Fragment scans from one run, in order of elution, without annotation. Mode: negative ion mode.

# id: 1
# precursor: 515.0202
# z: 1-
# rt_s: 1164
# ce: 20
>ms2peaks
* 111.082 | 999
* 115.043 | 568
* 158.988 | 617
* 204.991 | 377
* 258.995 | 995
* 263.106 | 552
* 265.008 | 668
* 266.977 | 470
* 291.001 | 662
* 291.994 | 459
* 295.001 | 668
* 308.974 | 285
* 312.980 | 475
* 320.999 | 569
* 322.993 | 352
* 330.940 | 316
* 330.983 | 827
* 350.992 | 423
* 354.985 | 529
* 355.180 | 408
* 366.981 | 827
* 368.994 | 690
* 371.011 | 599
* 371.065 | 290
* 390.976 | 568
* 427.057 | 493
* 449.984 | 354
* 454.973 | 352

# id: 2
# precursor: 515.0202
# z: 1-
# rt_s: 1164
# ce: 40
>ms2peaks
* 112.986 | 817
* 123.076 | 410
* 171.006 | 506
* 194.981 | 655
* 210.993 | 383
* 222.981 | 479
* 252.995 | 397
* 260.981 | 227
* 263.013 | 710
* 264.006 | 410
* 264.989 | 221
* 273.004 | 503
* 284.951 | 462
* 284.998 | 506
* 288.990 | 281
* 294.247 | 607
* 302.988 | 999
* 303.986 | 210
* 310.990 | 668
* 330.933 | 416
* 338.001 | 560
* 343.001 | 769
* 366.985 | 302
* 371.008 | 273
* 372.964 | 292
* 390.022 | 643
* 394.117 | 337
* 434.965 | 375

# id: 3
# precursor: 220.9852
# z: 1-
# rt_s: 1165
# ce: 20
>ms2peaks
* 114.928 | 49
* 116.019 | 30
* 118.035 | 33
* 125.859 | 29
* 126.873 | 38
* 142.080 | 35
* 142.163 | 35
* 144.917 | 67
* 151.177 | 23
* 153.133 | 20
* 154.989 | 999
* 155.044 | 27
* 164.001 | 29
* 167.025 | 52
* 175.176 | 20
* 177.066 | 24
* 180.889 | 35
* 181.846 | 20
* 182.948 | 95
* 183.974 | 38
* 186.173 | 26
* 200.884 | 35
* 201.056 | 61
* 205.817 | 32
* 206.171 | 23
* 212.752 | 53
* 213.890 | 32
* 214.037 | 20

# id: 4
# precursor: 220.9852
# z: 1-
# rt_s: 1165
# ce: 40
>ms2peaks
* 103.980 | 210
* 108.089 | 184
* 112.065 | 184
* 114.113 | 184
* 120.843 | 210
* 130.070 | 999
* 139.043 | 211
* 140.164 | 184
* 144.172 | 236
* 150.963 | 132
* 156.924 | 164
* 157.884 | 157
* 184.004 | 213
* 192.078 | 184
* 193.183 | 131
* 194.010 | 210
* 194.204 | 132
* 196.882 | 184
* 202.978 | 184
* 205.803 | 163
* 206.935 | 132
* 210.202 | 157
* 212.190 | 840
* 216.963 | 222

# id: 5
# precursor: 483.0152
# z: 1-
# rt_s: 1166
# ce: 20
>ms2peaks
* 109.994 | 418
* 132.988 | 343
* 143.060 | 194
* 224.995 | 539
* 225.111 | 218
* 233.851 | 299
* 256.982 | 670
* 266.985 | 653
* 268.974 | 409
* 278.986 | 411
* 318.982 | 606
* 319.011 | 632
* 334.981 | 495
* 339.038 | 569
* 356.977 | 563
* 358.997 | 208
* 360.986 | 373
* 367.287 | 782
* 382.977 | 339
* 391.347 | 483
* 395.346 | 218
* 399.051 | 313
* 402.981 | 549
* 421.406 | 479
* 423.008 | 343
* 423.041 | 999
* 439.301 | 351
* 445.071 | 444

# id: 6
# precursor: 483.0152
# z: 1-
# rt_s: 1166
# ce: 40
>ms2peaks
* 104.997 | 410
* 111.042 | 999
* 118.990 | 373
* 127.031 | 104
* 162.064 | 199
* 165.061 | 458
* 188.994 | 470
* 192.987 | 800
* 219.000 | 939
* 220.977 | 361
* 252.989 | 644
* 269.002 | 557
* 274.996 | 313
* 277.981 | 374
* 279.004 | 344
* 287.981 | 314
* 290.986 | 262
* 315.999 | 488
* 318.999 | 354
* 335.986 | 180
* 341.001 | 265
* 354.996 | 551
* 374.988 | 355
* 387.369 | 440
* 388.361 | 271
* 402.967 | 324
* 410.314 | 631
* 460.174 | 725

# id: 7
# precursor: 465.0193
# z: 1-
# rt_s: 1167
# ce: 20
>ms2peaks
* 112.984 | 982
* 149.970 | 77
* 169.050 | 364
* 189.873 | 87
* 193.121 | 382
* 205.005 | 457
* 205.152 | 97
* 261.009 | 475
* 261.030 | 294
* 272.984 | 431
* 273.004 | 228
* 280.985 | 247
* 296.013 | 346
* 301.006 | 632
* 310.974 | 569
* 313.006 | 238
* 338.983 | 250
* 340.992 | 999
* 351.292 | 325
* 356.729 | 146
* 358.437 | 94
* 362.982 | 187
* 364.980 | 192
* 374.967 | 240
* 377.017 | 247
* 403.367 | 259
* 405.000 | 357
* 446.977 | 163

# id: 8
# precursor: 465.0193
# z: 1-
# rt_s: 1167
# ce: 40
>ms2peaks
* 153.016 | 225
* 158.988 | 358
* 161.004 | 536
* 212.828 | 74
* 212.995 | 999
* 214.985 | 659
* 220.996 | 834
* 221.028 | 71
* 230.984 | 753
* 235.004 | 493
* 241.008 | 464
* 241.030 | 108
* 251.283 | 94
* 252.986 | 981
* 256.999 | 838
* 257.103 | 98
* 259.018 | 669
* 276.001 | 369
* 276.025 | 70
* 280.987 | 602
* 290.970 | 541
* 291.716 | 86
* 319.011 | 632
* 324.037 | 66
* 329.909 | 328
* 334.985 | 83
* 344.994 | 795
* 347.264 | 729

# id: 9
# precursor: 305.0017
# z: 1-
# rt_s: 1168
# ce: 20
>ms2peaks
* 114.838 | 60
* 126.906 | 66
* 131.940 | 42
* 139.075 | 54
* 149.002 | 942
* 152.999 | 605
* 171.858 | 53
* 180.128 | 372
* 181.007 | 999
* 183.866 | 47
* 200.918 | 44
* 207.226 | 48
* 210.088 | 101
* 212.783 | 44
* 213.012 | 924
* 213.054 | 48
* 216.987 | 347
* 220.840 | 48
* 222.854 | 57
* 234.871 | 44
* 247.762 | 53
* 253.154 | 57
* 254.721 | 70
* 269.879 | 132
* 271.950 | 53
* 283.029 | 53
* 288.017 | 71
* 288.188 | 44

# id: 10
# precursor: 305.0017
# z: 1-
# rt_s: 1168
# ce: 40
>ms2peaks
* 107.963 | 40
* 111.936 | 44
* 128.014 | 999
* 128.060 | 74
* 137.049 | 58
* 141.982 | 616
* 146.095 | 26
* 154.932 | 31
* 156.046 | 87
* 156.990 | 761
* 157.013 | 94
* 157.038 | 48
* 157.077 | 26
* 159.822 | 33
* 161.933 | 66
* 166.993 | 500
* 171.876 | 31
* 171.986 | 31
* 191.004 | 57
* 191.991 | 44
* 200.893 | 51
* 202.959 | 100
* 217.977 | 66
* 235.752 | 48
* 278.195 | 41
* 279.879 | 45
* 281.964 | 33
* 290.707 | 53

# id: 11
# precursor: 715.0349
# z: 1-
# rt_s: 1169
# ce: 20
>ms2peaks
* 129.050 | 483
* 135.006 | 724
* 175.001 | 789
* 202.975 | 799
* 227.118 | 363
* 236.992 | 563
* 242.987 | 658
* 273.010 | 366
* 281.238 | 999
* 282.251 | 420
* 325.062 | 375
* 346.989 | 369
* 391.234 | 514
* 392.013 | 669
* 404.989 | 770
* 460.007 | 436
* 472.993 | 770
* 489.059 | 540
* 506.993 | 626
* 511.037 | 622
* 528.986 | 602
* 529.023 | 346
* 571.026 | 517
* 571.101 | 399
* 573.013 | 443
* 655.024 | 566
* 655.059 | 352
* 715.026 | 752

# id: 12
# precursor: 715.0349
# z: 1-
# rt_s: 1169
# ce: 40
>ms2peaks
* 140.040 | 445
* 146.984 | 656
* 247.003 | 659
* 267.993 | 439
* 271.184 | 466
* 281.247 | 999
* 282.250 | 768
* 320.974 | 579
* 340.989 | 774
* 354.998 | 429
* 356.997 | 438
* 360.996 | 406
* 387.002 | 553
* 389.006 | 460
* 393.221 | 499
* 397.000 | 531
* 407.003 | 961
* 414.968 | 541
* 417.984 | 418
* 420.997 | 657
* 440.988 | 534
* 445.992 | 432
* 450.979 | 531
* 455.030 | 553
* 458.970 | 474
* 472.983 | 489
* 475.022 | 419
* 579.056 | 554

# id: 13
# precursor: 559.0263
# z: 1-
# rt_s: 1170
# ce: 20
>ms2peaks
* 100.931 | 335
* 113.060 | 623
* 115.039 | 645
* 122.989 | 505
* 139.074 | 575
* 155.072 | 380
* 168.990 | 268
* 174.967 | 247
* 195.826 | 245
* 197.156 | 520
* 217.028 | 320
* 246.998 | 540
* 253.007 | 512
* 263.000 | 319
* 300.986 | 390
* 306.990 | 454
* 325.015 | 283
* 355.009 | 643
* 358.007 | 352
* 367.038 | 283
* 374.983 | 999
* 399.005 | 337
* 408.969 | 535
* 413.043 | 467
* 438.991 | 784
* 513.308 | 298
* 526.947 | 401
* 540.077 | 285

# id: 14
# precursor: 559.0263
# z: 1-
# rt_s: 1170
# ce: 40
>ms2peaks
* 112.984 | 839
* 129.057 | 419
* 135.010 | 630
* 136.056 | 778
* 165.131 | 997
* 169.001 | 851
* 179.991 | 334
* 204.993 | 481
* 210.018 | 369
* 238.993 | 641
* 239.019 | 905
* 242.987 | 990
* 244.012 | 502
* 267.002 | 571
* 271.013 | 379
* 289.005 | 726
* 300.986 | 999
* 304.981 | 596
* 305.989 | 621
* 335.003 | 439
* 342.002 | 606
* 344.977 | 974
* 347.007 | 407
* 352.983 | 772
* 371.167 | 396
* 393.337 | 423
* 394.992 | 479
* 431.394 | 528

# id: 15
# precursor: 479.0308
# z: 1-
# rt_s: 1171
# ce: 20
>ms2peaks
* 113.058 | 822
* 153.090 | 762
* 178.993 | 384
* 181.024 | 518
* 250.011 | 515
* 270.978 | 347
* 274.990 | 819
* 279.159 | 587
* 287.010 | 681
* 288.986 | 326
* 290.014 | 592
* 291.123 | 653
* 294.992 | 619
* 301.021 | 999
* 310.986 | 536
* 315.014 | 248
* 329.051 | 488
* 332.982 | 244
* 334.982 | 269
* 335.026 | 486
* 338.982 | 553
* 350.988 | 759
* 353.996 | 531
* 355.017 | 311
* 394.968 | 942
* 395.865 | 243
* 399.028 | 404
* 435.426 | 329

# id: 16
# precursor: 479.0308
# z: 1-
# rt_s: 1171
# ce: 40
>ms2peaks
* 108.990 | 700
* 143.176 | 98
* 169.977 | 658
* 182.985 | 611
* 190.992 | 999
* 194.982 | 204
* 209.003 | 322
* 233.007 | 472
* 240.980 | 380
* 247.003 | 474
* 249.001 | 437
* 256.977 | 782
* 266.986 | 695
* 274.996 | 343
* 286.258 | 750
* 286.293 | 63
* 291.010 | 906
* 295.002 | 745
* 313.993 | 466
* 314.982 | 117
* 330.984 | 379
* 334.992 | 213
* 347.959 | 68
* 359.005 | 687
* 364.804 | 80
* 387.228 | 213
* 391.663 | 65
* 422.119 | 80

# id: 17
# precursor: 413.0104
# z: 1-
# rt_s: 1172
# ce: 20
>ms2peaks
* 128.994 | 457
* 151.110 | 663
* 168.988 | 739
* 201.021 | 331
* 228.162 | 908
* 230.956 | 392
* 231.001 | 944
* 240.993 | 831
* 248.011 | 910
* 250.991 | 352
* 259.002 | 182
* 259.018 | 247
* 264.987 | 189
* 265.008 | 495
* 268.984 | 214
* 272.003 | 999
* 273.111 | 679
* 283.229 | 428
* 292.983 | 920
* 301.039 | 318
* 306.992 | 989
* 322.950 | 867
* 329.006 | 382
* 332.998 | 494
* 343.034 | 904
* 353.011 | 467
* 400.972 | 670
* 407.690 | 212

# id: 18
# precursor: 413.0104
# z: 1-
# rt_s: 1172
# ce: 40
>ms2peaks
* 128.992 | 462
* 135.002 | 999
* 138.065 | 443
* 142.988 | 523
* 143.972 | 98
* 153.090 | 968
* 156.986 | 627
* 159.156 | 70
* 160.999 | 305
* 174.999 | 759
* 175.174 | 83
* 200.253 | 74
* 208.996 | 178
* 224.784 | 66
* 231.097 | 751
* 235.799 | 64
* 238.032 | 934
* 240.991 | 84
* 256.982 | 294
* 262.832 | 69
* 268.981 | 171
* 283.714 | 69
* 291.026 | 87
* 296.151 | 102
* 322.006 | 74
* 325.152 | 93
* 334.039 | 83
* 359.880 | 75

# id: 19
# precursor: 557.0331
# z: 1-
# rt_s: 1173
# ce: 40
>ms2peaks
* 135.006 | 693
* 140.994 | 313
* 149.002 | 999
* 154.994 | 278
* 226.991 | 931
* 237.016 | 518
* 246.976 | 694
* 276.987 | 527
* 281.043 | 689
* 302.015 | 903
* 304.987 | 273
* 310.997 | 527
* 315.000 | 263
* 327.005 | 258
* 327.250 | 537
* 329.025 | 422
* 330.995 | 590
* 331.021 | 309
* 332.015 | 348
* 341.995 | 290
* 343.013 | 393
* 348.985 | 931
* 352.976 | 369
* 366.974 | 572
* 392.994 | 940
* 424.978 | 284
* 469.022 | 455
* 523.126 | 425

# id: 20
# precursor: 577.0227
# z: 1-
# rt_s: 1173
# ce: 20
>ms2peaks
* 101.027 | 725
* 118.991 | 999
* 155.033 | 909
* 157.008 | 568
* 157.047 | 477
* 167.063 | 485
* 202.990 | 776
* 277.010 | 911
* 284.979 | 543
* 305.019 | 859
* 332.992 | 560
* 336.991 | 461
* 338.010 | 399
* 353.007 | 372
* 366.995 | 549
* 372.985 | 437
* 390.977 | 501
* 393.021 | 412
* 410.988 | 643
* 414.996 | 437
* 416.990 | 943
* 427.030 | 593
* 430.979 | 991
* 432.966 | 617
* 440.966 | 436
* 476.982 | 795
* 479.034 | 557
* 488.961 | 459

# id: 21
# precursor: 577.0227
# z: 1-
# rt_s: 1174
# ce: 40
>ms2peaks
* 112.985 | 416
* 178.992 | 169
* 182.991 | 237
* 199.095 | 369
* 204.010 | 159
* 210.983 | 245
* 218.990 | 342
* 224.008 | 216
* 238.987 | 167
* 272.978 | 195
* 288.005 | 220
* 295.303 | 141
* 304.986 | 346
* 306.994 | 152
* 315.979 | 170
* 326.983 | 266
* 329.002 | 999
* 332.978 | 145
* 339.019 | 180
* 352.996 | 335
* 364.982 | 394
* 365.064 | 142
* 374.983 | 385
* 378.011 | 188
* 378.984 | 152
* 412.993 | 168
* 516.998 | 205
* 557.106 | 146

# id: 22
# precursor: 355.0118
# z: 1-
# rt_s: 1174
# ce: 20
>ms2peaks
* 108.988 | 182
* 125.056 | 106
* 152.909 | 71
* 154.992 | 299
* 163.878 | 147
* 168.213 | 167
* 183.894 | 96
* 190.842 | 87
* 211.037 | 714
* 233.876 | 58
* 246.998 | 727
* 253.210 | 112
* 266.997 | 999
* 267.036 | 68
* 267.207 | 129
* 268.721 | 54
* 274.974 | 191
* 275.002 | 588
* 275.240 | 58
* 293.285 | 499
* 294.987 | 390
* 297.239 | 408
* 309.282 | 548
* 315.168 | 177
* 319.882 | 162
* 334.974 | 354
* 337.230 | 518
* 355.017 | 739

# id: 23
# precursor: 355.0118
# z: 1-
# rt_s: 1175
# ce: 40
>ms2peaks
* 127.071 | 39
* 140.993 | 851
* 147.004 | 570
* 154.989 | 673
* 165.953 | 70
* 170.212 | 47
* 180.991 | 384
* 186.990 | 43
* 190.991 | 750
* 191.020 | 51
* 197.967 | 55
* 199.006 | 999
* 199.034 | 143
* 206.040 | 67
* 206.870 | 47
* 210.996 | 536
* 218.985 | 862
* 220.972 | 153
* 226.089 | 66
* 260.111 | 39
* 272.909 | 39
* 285.003 | 70
* 293.173 | 83
* 303.677 | 55
* 315.285 | 62
* 321.335 | 56
* 335.820 | 309
* 350.862 | 59

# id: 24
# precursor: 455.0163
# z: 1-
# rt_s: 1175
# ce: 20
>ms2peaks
* 117.070 | 551
* 165.127 | 435
* 214.981 | 680
* 237.105 | 562
* 241.008 | 939
* 244.986 | 335
* 245.022 | 607
* 266.986 | 945
* 271.052 | 515
* 274.995 | 222
* 290.962 | 541
* 290.988 | 356
* 291.022 | 417
* 300.992 | 783
* 302.988 | 516
* 308.996 | 793
* 310.999 | 308
* 314.988 | 287
* 323.095 | 659
* 329.012 | 300
* 330.998 | 999
* 369.263 | 210
* 374.967 | 346
* 375.007 | 200
* 394.988 | 329
* 416.999 | 581
* 423.345 | 281
* 435.040 | 581

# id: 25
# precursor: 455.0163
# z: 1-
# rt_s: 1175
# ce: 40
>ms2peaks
* 126.034 | 334
* 154.990 | 906
* 155.036 | 111
* 164.037 | 121
* 176.994 | 630
* 180.990 | 509
* 200.997 | 375
* 210.196 | 103
* 220.990 | 722
* 225.864 | 88
* 229.001 | 786
* 229.034 | 54
* 240.284 | 58
* 240.988 | 621
* 241.796 | 133
* 267.996 | 335
* 269.000 | 212
* 270.996 | 287
* 290.986 | 380
* 294.981 | 888
* 295.033 | 58
* 310.993 | 999
* 356.662 | 55
* 367.152 | 61
* 397.104 | 64
* 401.279 | 121
* 414.977 | 344
* 415.007 | 80

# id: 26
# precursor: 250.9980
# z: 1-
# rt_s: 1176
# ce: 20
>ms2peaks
* 120.987 | 814
* 121.008 | 123
* 121.042 | 35
* 126.034 | 49
* 126.886 | 43
* 133.124 | 46
* 141.944 | 58
* 154.993 | 274
* 159.118 | 44
* 161.920 | 37
* 170.875 | 40
* 174.154 | 53
* 182.018 | 45
* 182.990 | 999
* 183.027 | 52
* 186.973 | 519
* 204.179 | 192
* 205.782 | 37
* 210.033 | 40
* 210.954 | 257
* 210.977 | 62
* 211.163 | 29
* 211.906 | 49
* 216.956 | 34
* 221.000 | 31
* 222.870 | 46
* 229.958 | 32
* 239.934 | 71

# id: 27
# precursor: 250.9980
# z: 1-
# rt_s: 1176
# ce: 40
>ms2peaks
* 111.999 | 74
* 113.906 | 89
* 116.997 | 999
* 117.068 | 89
* 118.012 | 66
* 118.141 | 118
* 121.997 | 619
* 122.011 | 189
* 129.069 | 74
* 131.048 | 67
* 131.123 | 81
* 140.998 | 702
* 153.073 | 109
* 164.853 | 69
* 175.888 | 67
* 175.962 | 96
* 176.220 | 110
* 180.823 | 421
* 188.023 | 89
* 190.226 | 116
* 201.816 | 147
* 202.992 | 699
* 208.242 | 74
* 211.987 | 96
* 222.030 | 132
* 233.935 | 74
* 241.001 | 103
* 244.251 | 66

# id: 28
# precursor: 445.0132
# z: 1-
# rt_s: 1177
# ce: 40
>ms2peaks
* 114.997 | 660
* 137.059 | 181
* 139.076 | 289
* 167.070 | 146
* 180.991 | 420
* 211.074 | 132
* 213.036 | 290
* 214.990 | 252
* 221.001 | 703
* 221.031 | 83
* 221.987 | 329
* 222.975 | 904
* 223.005 | 97
* 237.984 | 943
* 250.992 | 763
* 252.983 | 230
* 265.030 | 493
* 272.993 | 406
* 280.981 | 765
* 304.192 | 489
* 306.020 | 485
* 319.037 | 273
* 340.979 | 281
* 343.969 | 999
* 364.983 | 264
* 401.279 | 155
* 420.182 | 123
* 429.103 | 561

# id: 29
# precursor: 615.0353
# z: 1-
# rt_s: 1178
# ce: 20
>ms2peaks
* 130.989 | 539
* 144.992 | 640
* 203.027 | 727
* 218.984 | 721
* 234.998 | 627
* 265.052 | 745
* 271.991 | 965
* 290.012 | 514
* 298.979 | 507
* 304.000 | 672
* 305.000 | 571
* 346.998 | 722
* 373.980 | 626
* 385.019 | 635
* 397.103 | 945
* 408.982 | 591
* 426.989 | 771
* 430.989 | 651
* 431.010 | 939
* 448.980 | 506
* 450.997 | 676
* 466.970 | 535
* 470.991 | 546
* 506.984 | 593
* 511.107 | 999
* 555.038 | 525
* 568.286 | 856
* 595.006 | 493

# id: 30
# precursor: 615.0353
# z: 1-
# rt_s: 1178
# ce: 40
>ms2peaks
* 199.003 | 980
* 214.995 | 859
* 220.980 | 543
* 231.002 | 572
* 244.981 | 696
* 276.956 | 614
* 284.998 | 538
* 297.013 | 542
* 303.024 | 872
* 310.001 | 774
* 314.987 | 935
* 321.013 | 539
* 321.034 | 653
* 331.040 | 543
* 332.297 | 599
* 341.993 | 671
* 352.990 | 812
* 355.998 | 644
* 364.986 | 654
* 368.994 | 617
* 370.992 | 981
* 380.977 | 640
* 384.997 | 824
* 386.986 | 568
* 402.987 | 771
* 407.032 | 999
* 434.983 | 530
* 470.963 | 552

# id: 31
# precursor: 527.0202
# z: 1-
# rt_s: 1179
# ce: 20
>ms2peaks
* 107.866 | 768
* 130.990 | 999
* 161.001 | 289
* 173.097 | 773
* 187.000 | 295
* 214.992 | 377
* 222.979 | 310
* 223.000 | 294
* 281.987 | 380
* 300.973 | 521
* 314.242 | 436
* 324.985 | 413
* 332.009 | 519
* 334.990 | 357
* 352.995 | 695
* 354.996 | 596
* 357.003 | 648
* 363.010 | 630
* 370.988 | 460
* 404.956 | 426
* 406.967 | 245
* 418.411 | 274
* 426.999 | 661
* 447.008 | 241
* 460.703 | 250
* 466.998 | 460
* 489.009 | 253
* 508.430 | 453

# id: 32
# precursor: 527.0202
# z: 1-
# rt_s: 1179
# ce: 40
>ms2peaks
* 136.049 | 725
* 142.994 | 957
* 143.008 | 197
* 159.007 | 595
* 189.951 | 723
* 206.986 | 821
* 214.985 | 267
* 215.031 | 931
* 220.985 | 393
* 235.991 | 243
* 244.985 | 217
* 256.974 | 588
* 262.991 | 730
* 273.012 | 793
* 314.984 | 788
* 315.989 | 595
* 319.000 | 431
* 319.298 | 184
* 321.127 | 218
* 323.012 | 847
* 333.976 | 598
* 334.990 | 523
* 342.981 | 999
* 350.981 | 424
* 368.993 | 299
* 371.977 | 185
* 409.308 | 294
* 481.314 | 187

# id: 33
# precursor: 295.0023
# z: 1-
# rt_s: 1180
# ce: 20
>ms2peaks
* 101.993 | 60
* 107.019 | 56
* 116.079 | 85
* 135.005 | 657
* 135.042 | 47
* 141.869 | 48
* 142.159 | 38
* 142.995 | 999
* 145.009 | 43
* 149.978 | 38
* 153.128 | 38
* 153.197 | 241
* 156.129 | 47
* 165.118 | 51
* 178.988 | 894
* 179.051 | 38
* 181.221 | 43
* 206.986 | 598
* 212.986 | 73
* 214.989 | 393
* 215.024 | 47
* 224.274 | 39
* 233.972 | 47
* 234.999 | 842
* 235.059 | 49
* 251.058 | 606
* 254.983 | 541
* 270.822 | 56

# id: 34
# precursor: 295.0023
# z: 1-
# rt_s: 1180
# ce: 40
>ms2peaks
* 100.935 | 151
* 105.967 | 82
* 108.133 | 76
* 120.990 | 999
* 121.022 | 78
* 126.058 | 65
* 137.893 | 82
* 137.966 | 47
* 147.810 | 53
* 164.121 | 82
* 167.816 | 44
* 175.805 | 66
* 187.152 | 47
* 189.069 | 47
* 198.981 | 59
* 210.134 | 43
* 210.845 | 49
* 210.997 | 547
* 214.994 | 575
* 223.899 | 61
* 227.786 | 59
* 230.037 | 76
* 245.083 | 88
* 247.281 | 89
* 250.033 | 141
* 250.770 | 47
* 268.892 | 53
* 287.156 | 95

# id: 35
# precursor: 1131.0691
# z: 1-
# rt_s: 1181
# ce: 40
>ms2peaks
* 130.994 | 535
* 209.005 | 572
* 290.982 | 859
* 324.012 | 477
* 339.027 | 441
* 393.995 | 573
* 420.988 | 717
* 442.996 | 727
* 468.204 | 717
* 499.994 | 567
* 550.529 | 700
* 569.032 | 551
* 597.010 | 474
* 606.974 | 434
* 624.999 | 961
* 633.963 | 462
* 677.985 | 595
* 693.014 | 530
* 694.029 | 597
* 864.046 | 612
* 867.040 | 560
* 881.025 | 477
* 917.345 | 999
* 927.117 | 718
* 933.124 | 492
* 943.027 | 496
* 973.045 | 427
* 1051.100 | 749

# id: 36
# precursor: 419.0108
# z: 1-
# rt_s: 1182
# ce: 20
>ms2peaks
* 102.929 | 69
* 116.004 | 102
* 116.995 | 510
* 140.997 | 313
* 180.991 | 795
* 187.015 | 95
* 189.955 | 68
* 204.990 | 446
* 211.021 | 345
* 213.006 | 379
* 227.152 | 85
* 230.037 | 69
* 233.249 | 71
* 234.994 | 144
* 250.995 | 554
* 255.001 | 679
* 257.052 | 418
* 258.977 | 766
* 266.982 | 111
* 269.003 | 526
* 270.736 | 88
* 270.985 | 999
* 278.980 | 327
* 278.997 | 519
* 307.993 | 372
* 334.999 | 261
* 359.004 | 223
* 367.425 | 87

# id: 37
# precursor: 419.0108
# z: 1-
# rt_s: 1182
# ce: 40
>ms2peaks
* 111.045 | 668
* 119.847 | 138
* 122.997 | 347
* 140.984 | 906
* 155.057 | 113
* 161.992 | 999
* 169.090 | 334
* 178.992 | 652
* 182.985 | 318
* 189.236 | 105
* 195.131 | 149
* 212.995 | 626
* 214.989 | 855
* 222.981 | 384
* 226.822 | 78
* 234.999 | 746
* 235.074 | 93
* 242.982 | 309
* 255.173 | 99
* 258.980 | 104
* 274.082 | 858
* 302.982 | 490
* 313.319 | 90
* 319.994 | 86
* 351.918 | 142
* 364.054 | 144
* 383.287 | 152
* 391.863 | 75

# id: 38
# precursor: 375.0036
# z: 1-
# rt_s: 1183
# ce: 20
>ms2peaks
* 106.067 | 98
* 130.067 | 145
* 133.081 | 71
* 181.043 | 70
* 198.985 | 518
* 204.985 | 468
* 211.092 | 79
* 220.973 | 205
* 241.037 | 687
* 242.984 | 624
* 244.984 | 427
* 246.997 | 204
* 250.995 | 712
* 254.928 | 121
* 255.005 | 141
* 263.904 | 78
* 274.975 | 861
* 300.372 | 75
* 304.982 | 276
* 306.980 | 630
* 307.152 | 999
* 314.976 | 921
* 322.093 | 82
* 336.720 | 199
* 346.981 | 382
* 355.711 | 90
* 366.792 | 70
* 371.984 | 238

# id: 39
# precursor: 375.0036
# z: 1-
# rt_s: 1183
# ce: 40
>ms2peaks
* 106.993 | 422
* 120.992 | 544
* 157.064 | 594
* 173.045 | 415
* 174.209 | 83
* 176.993 | 220
* 188.993 | 516
* 190.991 | 329
* 198.996 | 294
* 202.992 | 999
* 205.228 | 65
* 211.018 | 796
* 211.037 | 323
* 218.984 | 240
* 219.236 | 86
* 222.980 | 255
* 226.995 | 326
* 234.735 | 74
* 238.992 | 683
* 248.036 | 146
* 254.284 | 66
* 264.975 | 80
* 266.985 | 573
* 267.019 | 64
* 285.998 | 617
* 306.976 | 90
* 315.670 | 205
* 370.229 | 59

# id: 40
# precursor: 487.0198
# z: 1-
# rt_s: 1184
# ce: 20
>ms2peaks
* 115.077 | 536
* 121.031 | 276
* 121.873 | 149
* 129.058 | 449
* 192.994 | 263
* 225.019 | 180
* 254.981 | 364
* 256.001 | 170
* 257.995 | 261
* 270.978 | 596
* 278.984 | 547
* 298.989 | 468
* 302.982 | 445
* 303.022 | 220
* 305.044 | 126
* 322.995 | 999
* 323.046 | 177
* 326.983 | 210
* 342.997 | 514
* 346.973 | 207
* 351.003 | 604
* 366.986 | 296
* 387.007 | 327
* 405.048 | 141
* 406.999 | 281
* 423.881 | 360
* 447.019 | 298
* 487.022 | 536

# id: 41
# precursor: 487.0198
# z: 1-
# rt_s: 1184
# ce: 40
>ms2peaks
* 113.142 | 52
* 142.990 | 329
* 147.005 | 351
* 170.001 | 540
* 187.017 | 261
* 193.909 | 51
* 212.053 | 51
* 214.989 | 290
* 216.993 | 309
* 231.032 | 631
* 231.062 | 77
* 234.994 | 75
* 235.023 | 632
* 243.159 | 135
* 254.991 | 367
* 266.981 | 126
* 270.771 | 56
* 272.996 | 350
* 286.985 | 469
* 290.969 | 248
* 301.021 | 182
* 302.984 | 999
* 302.999 | 575
* 303.229 | 57
* 331.207 | 95
* 341.347 | 442
* 343.014 | 408
* 404.678 | 63

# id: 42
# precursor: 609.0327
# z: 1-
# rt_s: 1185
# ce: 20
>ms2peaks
* 108.989 | 795
* 113.061 | 589
* 123.042 | 487
* 127.003 | 641
* 129.057 | 743
* 139.020 | 858
* 154.994 | 437
* 208.997 | 814
* 218.986 | 376
* 298.989 | 728
* 306.010 | 539
* 314.938 | 489
* 343.038 | 495
* 349.010 | 615
* 355.994 | 357
* 393.374 | 579
* 404.990 | 669
* 425.991 | 623
* 431.014 | 828
* 435.347 | 502
* 449.984 | 537
* 457.024 | 429
* 458.059 | 697
* 464.986 | 409
* 483.020 | 391
* 496.035 | 350
* 504.978 | 464
* 589.046 | 999

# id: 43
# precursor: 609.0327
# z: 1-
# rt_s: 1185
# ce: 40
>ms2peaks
* 139.075 | 663
* 149.000 | 941
* 187.001 | 520
* 222.999 | 864
* 243.005 | 849
* 250.977 | 464
* 261.993 | 547
* 270.029 | 515
* 298.994 | 626
* 303.003 | 999
* 304.985 | 736
* 314.984 | 556
* 329.004 | 887
* 329.020 | 821
* 329.985 | 564
* 332.971 | 480
* 350.986 | 461
* 352.982 | 938
* 358.986 | 436
* 361.006 | 522
* 376.896 | 678
* 376.982 | 523
* 377.971 | 460
* 397.000 | 434
* 404.982 | 435
* 420.990 | 546
* 433.997 | 422
* 440.973 | 681

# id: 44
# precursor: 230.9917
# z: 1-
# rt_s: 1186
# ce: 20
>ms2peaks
* 117.134 | 43
* 140.994 | 999
* 153.093 | 249
* 154.992 | 425
* 182.086 | 44
* 189.897 | 26
* 190.056 | 31
* 190.992 | 322
* 191.024 | 23
* 191.183 | 50
* 191.975 | 22
* 197.962 | 26
* 203.053 | 58
* 209.776 | 22
* 217.838 | 22
* 217.884 | 20
* 224.862 | 20

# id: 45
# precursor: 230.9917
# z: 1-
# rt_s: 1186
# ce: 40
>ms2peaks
* 101.951 | 49
* 104.100 | 61
* 104.957 | 41
* 109.926 | 41
* 116.994 | 649
* 131.024 | 42
* 131.064 | 45
* 140.994 | 999
* 143.123 | 49
* 151.806 | 62
* 155.179 | 49
* 155.842 | 32
* 165.074 | 74
* 168.042 | 45
* 169.836 | 32
* 171.125 | 28
* 172.224 | 49
* 179.154 | 65
* 181.076 | 53
* 196.050 | 65
* 197.087 | 57
* 200.071 | 45
* 201.809 | 59
* 207.772 | 45
* 210.209 | 37
* 215.770 | 25
* 223.826 | 41
* 224.888 | 25

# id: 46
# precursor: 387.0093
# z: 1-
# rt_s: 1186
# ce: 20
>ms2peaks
* 112.862 | 243
* 113.060 | 796
* 115.963 | 117
* 128.995 | 270
* 189.016 | 506
* 193.004 | 236
* 194.982 | 114
* 202.995 | 994
* 217.105 | 206
* 219.021 | 319
* 222.999 | 517
* 231.099 | 281
* 233.133 | 141
* 238.006 | 677
* 238.987 | 366
* 241.979 | 999
* 263.009 | 989
* 264.990 | 524
* 282.981 | 678
* 283.011 | 501
* 287.051 | 605
* 292.996 | 394
* 300.034 | 102
* 307.384 | 137
* 318.975 | 313
* 322.993 | 454
* 346.977 | 464
* 352.883 | 278

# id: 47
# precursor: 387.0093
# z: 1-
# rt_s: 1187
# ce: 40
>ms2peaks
* 107.047 | 196
* 110.988 | 437
* 120.992 | 508
* 127.039 | 349
* 140.996 | 259
* 149.005 | 158
* 164.995 | 263
* 173.952 | 44
* 177.016 | 132
* 183.025 | 292
* 204.095 | 183
* 205.005 | 376
* 216.994 | 726
* 222.999 | 999
* 223.062 | 38
* 224.009 | 72
* 225.113 | 47
* 238.993 | 394
* 247.001 | 291
* 261.115 | 82
* 271.979 | 80
* 276.139 | 101
* 315.019 | 52
* 346.959 | 101
* 349.318 | 42
* 365.281 | 217
* 365.355 | 42
* 372.225 | 41

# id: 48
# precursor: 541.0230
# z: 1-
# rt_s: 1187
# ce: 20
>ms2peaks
* 105.056 | 522
* 127.040 | 610
* 223.001 | 415
* 244.976 | 835
* 258.004 | 999
* 264.993 | 447
* 268.997 | 374
* 296.978 | 420
* 302.983 | 427
* 308.996 | 355
* 317.005 | 683
* 321.000 | 406
* 327.068 | 520
* 333.049 | 354
* 340.976 | 398
* 350.968 | 779
* 354.984 | 439
* 359.005 | 512
* 372.985 | 739
* 376.990 | 690
* 377.017 | 526
* 377.998 | 342
* 395.965 | 396
* 397.047 | 385
* 446.026 | 374
* 453.433 | 340
* 496.331 | 692
* 541.020 | 380

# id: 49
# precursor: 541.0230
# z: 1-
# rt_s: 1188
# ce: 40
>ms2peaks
* 112.986 | 887
* 140.997 | 548
* 143.007 | 583
* 145.010 | 826
* 146.988 | 353
* 188.009 | 613
* 188.992 | 347
* 206.992 | 521
* 244.981 | 714
* 256.985 | 266
* 262.976 | 274
* 279.021 | 498
* 286.986 | 391
* 290.997 | 484
* 305.000 | 553
* 311.992 | 999
* 316.979 | 350
* 328.996 | 845
* 329.020 | 335
* 341.000 | 697
* 342.997 | 445
* 349.004 | 302
* 354.977 | 541
* 360.991 | 339
* 385.017 | 268
* 461.382 | 347
* 473.281 | 614
* 512.867 | 299

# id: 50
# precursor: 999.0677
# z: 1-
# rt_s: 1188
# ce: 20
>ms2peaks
* 112.988 | 549
* 188.997 | 833
* 204.761 | 530
* 242.983 | 814
* 248.986 | 491
* 294.986 | 782
* 296.996 | 526
* 298.988 | 939
* 299.031 | 460
* 331.018 | 402
* 458.995 | 688
* 484.978 | 496
* 519.055 | 412
* 711.374 | 563
* 731.075 | 773
* 743.190 | 604
* 765.994 | 504
* 770.042 | 417
* 784.685 | 995
* 797.492 | 999
* 815.029 | 536
* 833.040 | 630
* 854.987 | 618
* 860.039 | 576
* 895.010 | 591
* 899.972 | 774
* 917.525 | 468
* 981.069 | 527

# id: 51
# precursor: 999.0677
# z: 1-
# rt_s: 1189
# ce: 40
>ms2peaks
* 169.089 | 459
* 171.104 | 503
* 176.839 | 733
* 204.990 | 470
* 207.006 | 746
* 240.961 | 523
* 309.991 | 505
* 322.988 | 646
* 351.023 | 721
* 353.023 | 879
* 380.970 | 423
* 441.981 | 519
* 459.972 | 496
* 476.981 | 999
* 492.985 | 503
* 523.076 | 585
* 593.578 | 958
* 605.097 | 440
* 622.032 | 672
* 627.000 | 420
* 645.038 | 516
* 661.968 | 686
* 672.988 | 499
* 675.064 | 479
* 706.994 | 455
* 740.041 | 444
* 792.961 | 454
* 855.025 | 656

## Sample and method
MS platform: Agilent 6560 Ion Mobility
Method: negative mode, DDA, reversed phase lipidomics
Run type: pooled QC
This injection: chromatography: Reversed phase; Thermo Hypersil GOLD aQ (100 x 2.1mm,1.9um); material: Kidney
Project: Hypertonic stress promotes intracellular lipid accumulation via glutamine anaplerosis
